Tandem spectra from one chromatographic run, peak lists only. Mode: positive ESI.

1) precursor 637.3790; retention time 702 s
strong (>30%): 89.0564 117.0475 236.1686 253.2144 297.2472 311.2996 313.2149 348.2477 348.9056 382.6888 387.2463 397.0915 409.2884 428.2103 435.1194 437.0732 441.0330 463.3053 463.3175 464.2885 483.4215 493.1752 517.8055 535.0545 539.3293 549.3280 564.3849 597.3883 607.8124 620.3474
medium (5-30%): 255.2255 280.1166 389.2632 427.2076 563.3718

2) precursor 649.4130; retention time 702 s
strong (>30%): 87.0816 173.0812 175.1273 188.0699 317.1945 324.2669 360.2042 369.1937 396.0511 405.1979 430.1571 445.1762 447.0823 535.7437 547.6613 578.9692 601.9000 602.4749 602.4958 603.3090 615.8854 619.0524 620.4183 620.8937 621.7420 626.3170 637.3251

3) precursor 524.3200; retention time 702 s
strong (>30%): 123.9423 136.1163 143.0085 152.1053 173.0201 174.0268 175.0494 196.1241 200.8667 255.2303 269.0416 289.0875 293.9028 297.0117 308.0872 319.0733 341.2092 350.2505 380.8035 385.0959 391.2636 423.3322 441.8034 442.2478 442.8088 443.1495 465.2892 467.1238 479.2001 483.3497 483.3859 484.2747 484.3670 497.2609 507.4525 514.8715

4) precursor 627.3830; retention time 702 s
strong (>30%): 89.0577 123.9400 133.0959 151.0792 174.1199 185.0896 191.1221 200.1141 231.8476 264.1590 302.9080 315.1904 341.8168 351.3026 373.2439 439.7924 461.2471 465.4168 471.2915 511.4632 523.0696 537.2210 545.4296 578.8694 583.0022 583.4388 586.3540 591.4698 593.3345 597.9970 598.4094 598.8947 610.3500 611.3954 618.3124
medium (5-30%): 67.0545

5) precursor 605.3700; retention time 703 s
strong (>30%): 101.0562 133.0836 186.1258 222.1817 314.2137 325.1309 350.1656 375.0148 427.3513 437.2495 461.3969 463.2397 481.1123 483.6991 541.4081 547.3407 557.3548 564.9698 588.4619

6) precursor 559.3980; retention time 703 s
strong (>30%): 127.0461 142.1290 256.8275 303.1412 427.2113 446.1320 453.1768 498.2665 501.3797 541.3185
medium (5-30%): 101.0624 156.0157 198.8566 205.1921 247.2528 271.0977 281.1772 290.0909 297.0011 368.8540 398.3225 443.1827 446.9414 456.0471 518.2953 529.3259 542.5040

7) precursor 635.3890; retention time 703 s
strong (>30%): 129.0537 154.1190 168.9244 183.1006 209.1180 247.9327 285.1302 298.1517 300.1735 310.1377 352.2956 493.2046 505.2220 507.8944 517.3683 544.9929 550.9975 551.1792 573.4045 575.4528 589.1704 590.3124 595.8267 598.8729 600.3122 607.3512 609.3964 616.7133

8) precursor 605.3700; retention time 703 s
strong (>30%): 59.0492 98.9238 101.0586 138.9862 157.1003 210.1098 210.1537 213.0183 235.0310 285.8285 294.1702 336.1636 343.1960 347.2324 410.0608 412.9593 428.3061 438.2575 472.1692 479.2797 482.4552 496.3329 498.3120 556.8528 561.4605 562.3248 564.3218 565.2812 576.3625 576.8909 579.8910 587.3725

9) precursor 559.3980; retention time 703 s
strong (>30%): 233.1602 329.1389 347.2682 414.0177 457.3325 489.2890 497.2526 514.3830 559.3958
medium (5-30%): 121.0247 182.0588 185.0391 211.1564 220.2018 234.0604 235.1740 275.2115 291.0825 313.1337 349.1773 363.1899 376.3187 420.2505 429.6788 472.2845 477.1810 481.3980 489.0025 515.2119 518.3707 518.9850 519.2053 522.4526 524.1483

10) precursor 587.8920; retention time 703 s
strong (>30%): 103.0778 121.0990 123.1215 131.0615 231.1174 245.1962 330.1645 373.2174 381.1984 384.0881 386.1862 403.2287 418.2633 419.2623 423.2718 463.2615 507.7833 511.3415 531.3252 548.2369 559.4065 579.3959

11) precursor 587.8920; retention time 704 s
strong (>30%): 62.9779 81.0672 131.0689 131.0855 180.0835 196.8744 211.0777 292.1817 305.2503 311.3355 316.0739 334.6642 365.8803 367.2748 371.2411 392.3210 403.2810 406.3315 430.2870 446.2086 465.3173 489.2288 526.2961 531.3161 539.3431 547.3330 559.3439 570.3997 571.4491
medium (5-30%): 251.1755

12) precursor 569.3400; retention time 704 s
strong (>30%): 89.0617 123.9465 133.0793 133.0939 135.1144 177.1072 220.9371 315.1978 322.1958 327.1883 337.1697 343.0673 393.3382 411.2475 458.3070 482.3311 488.3458 506.3460 559.6581 564.3633
medium (5-30%): 206.1271 455.7602

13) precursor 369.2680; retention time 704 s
strong (>30%): 184.1770 185.1395 195.1204 204.1145 277.1891 284.1740 352.1941 352.2150 352.2358
medium (5-30%): 70.0653 111.1209 128.1005 133.0123 144.9344 145.0908 170.1178 172.0245 178.0411 179.0727 188.1362 200.0638 210.1231 213.0651 235.1291 239.1445 260.1393 267.0998 270.1895 291.1989 298.2375 311.2852 319.2299 320.2474 322.0793 334.2313 353.2339

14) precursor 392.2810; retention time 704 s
strong (>30%): 105.0764 108.0708 261.1715 351.2762 351.3018
medium (5-30%): 135.0743 161.1319 173.0901 179.1138 181.1357 191.1496 202.8639 284.3023 307.1825 318.1494 341.2092 342.2353 352.1790 352.2560 375.2054

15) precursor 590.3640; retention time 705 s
strong (>30%): 177.1140 186.8910 243.9480 277.9627 370.1053 402.1322 430.2633 433.5267 445.1051 489.1821 489.2978 546.3104 547.6781 554.3673 561.3505
medium (5-30%): 174.1307 213.1038 292.9628 294.1828 300.1723 359.0782 492.5504 550.3411 555.3763 572.6896

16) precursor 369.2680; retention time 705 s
strong (>30%): 81.0746 91.0542 107.0769 107.0852 109.1015 123.0405 125.0331 128.1063 147.0818 151.0205 152.0616 166.0615 178.0942 184.1690 192.0930 198.0463 199.0538 207.1295 223.1001 226.0850 227.0853 229.1202 239.0773 257.1844 263.0677 267.2106 287.2631 309.1752 329.2646 337.2029 351.2134 352.1272 352.2079 352.2763 354.2569 363.3791

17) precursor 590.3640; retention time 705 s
strong (>30%): 123.1147 231.0574 242.0666 249.2197 268.0876 306.1758 321.1892 347.1858 363.2489 407.2018 408.2214 438.1994 459.7552 478.3726 480.7030 489.3607 503.9826 509.8049 536.2635 544.3244 554.3706 554.3849 554.4031 554.8745 555.3829 561.3401 572.2835 573.4596

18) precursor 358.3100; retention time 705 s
strong (>30%): 94.0765 97.1038 105.0659 116.0531 134.0992 135.1139 143.9958 147.0294 149.1174 187.0555 189.0760 211.1496 229.1491 230.1064 231.1190 240.1410 245.1561 257.2265 275.0058 279.1289 280.1992 308.2451 312.1636 330.2524 340.1957 340.2189 340.3000 341.2848

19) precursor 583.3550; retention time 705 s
strong (>30%): 89.0632 101.0598 115.1149 155.0179 177.1234 192.1824 254.8356 264.2733 285.1316 291.2023 366.1367 371.2227 371.2342 397.8055 418.2106 428.2158 437.3222 484.2334 497.8535 504.3011 523.2324 524.3670 524.4420 550.4754 554.3564 554.8760 555.3829 556.3487 566.5537
medium (5-30%): 133.0804 240.2722 288.7537 427.1996 555.3529 565.4932 566.5229

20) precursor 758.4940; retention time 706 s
strong (>30%): 102.1053 125.1406 184.0652 184.0729 202.1088 259.1476 283.2513 283.2612 297.1699 354.2171 437.2222 443.0061 469.7386 503.1063 529.4413 534.9583 536.2848 548.4259 563.8416 577.3577 597.4818 617.4240 618.4767 619.2817 640.9268 655.4179 673.7789 678.3319 696.4684 696.9197 710.4406 731.4205 740.6348

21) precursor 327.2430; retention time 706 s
strong (>30%): 285.3001 286.3082
medium (5-30%): 67.0518 67.0606 69.0681 73.0650 76.0657 81.0673 98.1108 102.0970 105.0375 107.0826 110.1043 117.1071 123.1210 131.0484 161.0558 169.0976 171.0832 172.0687 196.1098 199.1446 201.1327 203.1005 210.1015 227.0515 229.0939 242.1717 246.1836 250.1460 269.2278 275.2829 286.1111 299.1364 313.1482 327.2449

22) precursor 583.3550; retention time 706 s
strong (>30%): 83.0813 133.0899 177.1148 206.0951 221.1298 233.1136 251.1712 254.1730 291.1193 293.1742 295.0978 322.1004 353.1409 385.2316 386.8308 393.2177 399.1545 411.1735 453.2199 500.9434 538.3928 553.3502 554.3630 554.8746 555.3626 567.4537

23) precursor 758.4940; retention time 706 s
strong (>30%): 758.5012
medium (5-30%): 283.2683
weak (<5%): 123.0793 175.1319 184.0712 186.1231 195.0068 219.1525 283.2535 284.2695 284.8400 299.2552 382.1720 390.3169 391.2438 397.2303 398.2625 430.2791 433.1471 446.1790 486.4409 491.1145 491.9524 528.1508 540.2735 561.2441 563.3695 564.4990 565.5016 573.5377 710.9402 711.9434 716.3276 716.4673 730.9090 741.2220

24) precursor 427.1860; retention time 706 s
strong (>30%): 367.1474 387.2435 387.2695
medium (5-30%): 71.0788 116.0564 119.0511 129.0355 137.0920 142.9375 142.9455 161.1007 173.1331 179.0894 193.1044 274.0239 301.1017 310.2536 331.1968 339.3025 340.2034 346.2212 347.2563 348.2596 353.2620 386.1692 386.2439 386.2797 387.1335 387.1515 387.1783 387.2869 388.2588 409.2280 410.0936

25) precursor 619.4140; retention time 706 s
strong (>30%): 69.0500 131.1073 227.2032 267.0596 280.1000 280.2303 313.0231 313.8305 345.1224 376.3494 411.1747 418.2856 419.1475 422.2096 465.0160 494.4095 539.3980 550.9521 554.3727 560.3313 562.3640 579.3315 580.4053 601.4602

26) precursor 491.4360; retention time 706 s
strong (>30%): 210.1874
medium (5-30%): 100.0817 119.9565 157.0166 211.1924 211.2021 227.2127 229.0697 364.0972 411.2440 474.4470
weak (<5%): 95.0819 109.0986 135.1140 152.1129 153.1214 211.1821 215.1049 234.0777 258.8244 269.0130 282.2835 282.9199 300.8835 309.2058 336.2112 366.2234 379.1798 391.2788 403.2720 405.2985 407.1599 432.3199 455.2610 455.3350

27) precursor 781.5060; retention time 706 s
strong (>30%): 781.5059
medium (5-30%): 184.0859 233.1910 598.3492
weak (<5%): 210.1157 225.1370 265.1052 274.2708 367.2287 370.2004 404.0837 410.3275 523.1719 544.6319 573.1016 581.1431 613.3323 616.4322 621.3764 624.5288 710.0933 717.3823 733.4456 759.9158 763.4515 767.3404 775.4433

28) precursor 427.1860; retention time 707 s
strong (>30%): 177.0548 301.1050 345.2305 386.2798 387.2622 387.2805
medium (5-30%): 125.1231 128.0426 137.0912 142.9423 153.0907 163.1457 189.0704 197.1331 255.2355 273.0736 279.2378 292.2006 323.2275 343.0143 347.2677 369.2601 386.2577 387.2368

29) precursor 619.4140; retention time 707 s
strong (>30%): 81.0642 133.0875 144.0775 176.1472 210.1170 228.1247 228.8769 236.0850 273.1573 301.0648 301.0734 350.3045 351.2067 419.1959 423.2766 425.0761 429.9090 478.3935 484.3803 502.2173 528.1389 543.3942 554.8782 571.3205 580.0039 580.4100 604.9282 614.8799 615.1818

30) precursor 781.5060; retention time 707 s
strong (>30%): 781.5037
weak (<5%): 90.9814 143.0419 157.0875 184.0739 197.1926 309.1688 385.1539 388.2011 427.2166 441.9284 490.7888 501.8995 503.3373 591.3534 597.3681 639.3684 639.5116 641.4537 647.2441 686.4339 716.9011 734.4319 739.3976 739.6561 748.0703 779.6368

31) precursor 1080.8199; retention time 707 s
strong (>30%): 159.1353 175.1310 233.1648 291.2249 416.1569 848.8904 894.8588 990.5100 1063.8258
medium (5-30%): 175.1406 233.1739 466.3459 581.4274 608.2817 640.4606 715.4876 738.5102 803.7977 859.5754 1063.3689 1065.7821

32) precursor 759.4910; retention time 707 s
strong (>30%): 759.4997
medium (5-30%): 283.2700
weak (<5%): 153.1269 175.1430 283.2551 342.0171 353.0628 376.2889 405.2837 427.3037 443.2012 504.9105 516.3524 539.3453 547.3453 557.3384 583.3384 622.2446 633.2701 643.9730 669.4233 675.3970 680.6373 686.4124 710.9590 711.4381 719.2063 721.9709 742.5375 743.4752 747.6209

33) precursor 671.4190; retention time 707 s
strong (>30%): 671.4236
medium (5-30%): 133.0818 145.0863 154.0943 167.1210 170.1258 177.1081 228.1282 284.2684 303.1734 315.2042 337.2237 347.0533 349.2072 399.2827 443.1927 446.8067 462.2340 480.9373 526.2269 543.0761 554.8735 559.3122 573.4325 598.5162 602.2624 621.3874 622.4120 623.3880 629.2596 629.3649 631.3836 632.3176 643.9017 650.3868 653.5823

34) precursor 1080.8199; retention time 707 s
strong (>30%): 59.0382 117.0885 175.1301 233.1766 291.2243 534.4012 907.8232 958.0069 1039.4795
medium (5-30%): 117.0999 324.7520 660.4681 706.0249 733.5065 865.8205 898.4939 964.3716 970.2947 983.9390 999.4191 1045.5514 1065.7522

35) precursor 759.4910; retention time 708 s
strong (>30%): 759.4954
weak (<5%): 134.0914 184.0797 281.0493 283.2641 284.2806 363.2198 383.2423 404.8510 405.1373 430.1327 441.2823 474.9622 482.8206 504.4192 533.3254 545.8497 547.3480 556.6557 564.5007 576.8713 627.0823 650.5304 668.4512 678.0567 688.2747 699.2942 701.2123 711.4412 715.0677 718.9597 719.2209 719.4140 725.2693 743.1501 750.4289

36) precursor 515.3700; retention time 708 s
strong (>30%): 315.1830
medium (5-30%): 121.0240 133.1040 140.0665 160.1145 185.0656 301.1508 316.8096 402.1906 417.1108 430.2068 474.1663 474.2067 474.3888 475.2110 488.3195 498.3172

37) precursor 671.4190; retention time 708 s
strong (>30%): 147.0676 274.1031 278.8252 291.1691 385.1612 439.3090 454.9495 464.9977 506.0483 571.4330 579.3517 597.1434 622.3865 638.0631 653.5669
medium (5-30%): 89.0598 133.0883 133.0993 285.9127 302.8569 311.8383 359.1192 421.2516 440.2286 508.9891 517.4403 527.3463 573.9063 632.2989

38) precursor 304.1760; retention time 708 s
strong (>30%): 168.0015 169.0978 174.0379 175.9675 182.1042 194.0903 204.0765 204.2080 208.1196 215.0557 216.1703 226.0672 246.1219 260.1507 261.1226 262.1557 263.2278 264.1929 274.1658 275.0421 275.0907 275.1824 276.0643 289.1461

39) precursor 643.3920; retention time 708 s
strong (>30%): 643.3954
medium (5-30%): 115.0743 117.0969 121.0990 145.1059 200.2003 205.0755 323.1587 336.1830 359.2225 367.2535 386.2189 386.7918 387.2342 388.1404 395.2924 408.8698 487.9948 500.3922 543.3561 558.8818 586.3264 597.0509 598.3380 625.4594 635.4189
weak (<5%): 99.0812 231.0755 399.2758 501.0594 612.3361 613.3593

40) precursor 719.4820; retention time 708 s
strong (>30%): 719.4713
medium (5-30%): 173.1125 240.8587 271.1874 394.9908 404.1147 417.1766 425.2835 445.2737 452.8917 484.3654 494.9091 505.3736 509.4316 520.9421 540.3650 561.1049 567.2181 576.9795 603.5200 605.9034 616.9622 621.3804 637.2940 638.9626 665.4500 674.0926 694.4357 697.4073 703.2953 711.4340

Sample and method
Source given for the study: cover crops
Preparation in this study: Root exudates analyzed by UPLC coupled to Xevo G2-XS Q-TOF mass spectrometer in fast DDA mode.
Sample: material: root exudate
Data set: CoverCrop RootExudates LCMS/MS DDA
Accession: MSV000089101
